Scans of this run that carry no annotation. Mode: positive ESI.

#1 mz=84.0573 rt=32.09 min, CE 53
ProductMz;Int.
56.050;100
75.934;27
78.073;25
50.934;22

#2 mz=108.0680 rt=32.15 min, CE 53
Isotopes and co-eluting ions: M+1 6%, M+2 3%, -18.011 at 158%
ProductMz;Int.
89.895;100
66.502;88
102.257;86

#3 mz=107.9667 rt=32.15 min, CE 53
ProductMz;Int.
81.514;100
55.894;89
50.635;87

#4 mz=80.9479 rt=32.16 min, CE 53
ProductMz;Int.
54.034;100
53.998;20
56.899;5

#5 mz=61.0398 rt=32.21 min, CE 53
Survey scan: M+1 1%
ProductMz;Int.
61.040;100

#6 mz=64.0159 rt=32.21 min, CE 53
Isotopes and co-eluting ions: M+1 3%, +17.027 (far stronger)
ProductMz;Int.
57.023;100
56.222;94

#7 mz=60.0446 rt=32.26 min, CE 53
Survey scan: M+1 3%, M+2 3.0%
ProductMz;Int.
60.045;100
60.081;27

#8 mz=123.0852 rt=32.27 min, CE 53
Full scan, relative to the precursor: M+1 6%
ProductMz;Int.
123.086;100
95.068;19
80.050;12
95.061;11
82.990;8

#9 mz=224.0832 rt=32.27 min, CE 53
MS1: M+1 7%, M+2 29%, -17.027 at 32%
ProductMz;Int.
125.016;100
56.943;63
72.937;62
113.964;31
89.039;30
131.975;29
90.948;20
165.994;16
58.961;16

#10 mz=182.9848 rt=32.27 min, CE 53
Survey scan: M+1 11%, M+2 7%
ProductMz;Int.
91.949;100
114.695;91
80.119;81
123.912;81
57.445;66
55.043;66
50.668;58

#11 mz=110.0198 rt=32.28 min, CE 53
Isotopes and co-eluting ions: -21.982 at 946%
ProductMz;Int.
71.719;100

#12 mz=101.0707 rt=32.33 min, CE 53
ProductMz;Int.
60.045;100
58.029;17
54.080;11
71.037;10

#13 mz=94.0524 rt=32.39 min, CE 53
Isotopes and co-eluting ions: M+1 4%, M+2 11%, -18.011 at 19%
ProductMz;Int.
54.034;100
86.430;96
78.485;71
61.961;69
51.876;62

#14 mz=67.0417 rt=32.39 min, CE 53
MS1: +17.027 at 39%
ProductMz;Int.
64.899;100
54.156;98
58.449;97
55.833;91

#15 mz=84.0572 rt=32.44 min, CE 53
ProductMz;Int.
56.050;100
60.069;33
63.978;31

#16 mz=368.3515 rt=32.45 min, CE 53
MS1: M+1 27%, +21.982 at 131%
ProductMz;Int.
368.352;100
121.641;94
131.616;91
251.701;87
166.674;84
60.932;78
114.226;76
84.759;73
70.371;70

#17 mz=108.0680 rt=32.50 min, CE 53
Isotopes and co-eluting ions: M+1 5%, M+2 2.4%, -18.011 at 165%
ProductMz;Int.
71.676;100
73.947;92
66.328;91
86.342;87

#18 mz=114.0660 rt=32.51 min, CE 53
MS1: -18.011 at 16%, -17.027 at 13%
ProductMz;Int.
114.067;100
93.872;60
85.944;52

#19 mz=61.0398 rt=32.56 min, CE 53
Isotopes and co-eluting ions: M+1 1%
ProductMz;Int.
61.040;100
57.586;2

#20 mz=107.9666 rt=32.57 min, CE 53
ProductMz;Int.
91.953;100
89.864;87
89.845;87
97.825;85
97.506;81
53.160;77
94.024;75

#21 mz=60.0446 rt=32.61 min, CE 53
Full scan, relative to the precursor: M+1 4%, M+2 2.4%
ProductMz;Int.
60.045;100
60.081;26

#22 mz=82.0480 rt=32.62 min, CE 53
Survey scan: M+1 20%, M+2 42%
ProductMz;Int.
68.268;100

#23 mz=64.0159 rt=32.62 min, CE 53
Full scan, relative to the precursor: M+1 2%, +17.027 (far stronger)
ProductMz;Int.
64.019;100
56.577;62
61.352;62
57.735;61
61.728;60
57.288;58
51.751;57
61.800;57
58.957;55
56.857;55
50.726;55
51.048;53
59.098;53
57.833;51
59.747;51
56.154;50
59.444;50
53.022;46
51.003;43

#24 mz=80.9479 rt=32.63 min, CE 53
ProductMz;Int.
54.034;100
53.998;14
67.975;5

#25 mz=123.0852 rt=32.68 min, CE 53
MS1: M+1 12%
ProductMz;Int.
123.086;100
78.034;10
95.069;10
64.937;8

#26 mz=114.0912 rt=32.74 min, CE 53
ProductMz;Int.
91.952;100
114.092;89

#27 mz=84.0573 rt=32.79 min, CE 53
ProductMz;Int.
56.050;100
58.075;23

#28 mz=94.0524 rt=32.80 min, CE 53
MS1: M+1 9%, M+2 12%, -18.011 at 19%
ProductMz;Int.
69.137;100
70.795;96
62.176;90
54.705;90
61.616;87

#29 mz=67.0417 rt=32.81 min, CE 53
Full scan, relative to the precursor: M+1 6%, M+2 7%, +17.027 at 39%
ProductMz;Int.
56.677;100
51.705;91
63.720;87
59.758;76

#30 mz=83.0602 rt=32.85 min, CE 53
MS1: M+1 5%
ProductMz;Int.
83.061;100
74.097;55

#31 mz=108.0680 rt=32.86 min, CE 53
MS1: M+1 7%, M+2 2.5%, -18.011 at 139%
ProductMz;Int.
86.915;100
92.746;92
90.807;88
54.073;78

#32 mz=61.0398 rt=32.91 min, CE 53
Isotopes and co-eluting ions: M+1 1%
ProductMz;Int.
61.040;100

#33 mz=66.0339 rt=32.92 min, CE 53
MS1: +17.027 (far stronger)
ProductMz;Int.
66.034;100
59.317;11

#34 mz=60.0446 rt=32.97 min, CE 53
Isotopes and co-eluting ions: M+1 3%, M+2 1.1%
ProductMz;Int.
60.045;100
57.739;1
52.273;1

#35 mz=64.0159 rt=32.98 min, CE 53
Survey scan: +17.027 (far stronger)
ProductMz;Int.
56.796;100

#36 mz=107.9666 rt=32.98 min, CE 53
ProductMz;Int.
80.050;100
80.122;80
78.016;76
54.258;72
52.220;71
97.541;71
52.864;59

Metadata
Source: Rattus norvegicus
MS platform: Thermo Q Exactive Orbitrap
Preparation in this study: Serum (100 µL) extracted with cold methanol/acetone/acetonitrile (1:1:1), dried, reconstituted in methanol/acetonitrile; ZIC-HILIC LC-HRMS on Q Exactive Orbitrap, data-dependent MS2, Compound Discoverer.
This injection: health: chronic social isolation (depression model); treatment: fluoxetine; material: serum; dose: 15 mg/kg/day; time: 3 weeks treatment
Data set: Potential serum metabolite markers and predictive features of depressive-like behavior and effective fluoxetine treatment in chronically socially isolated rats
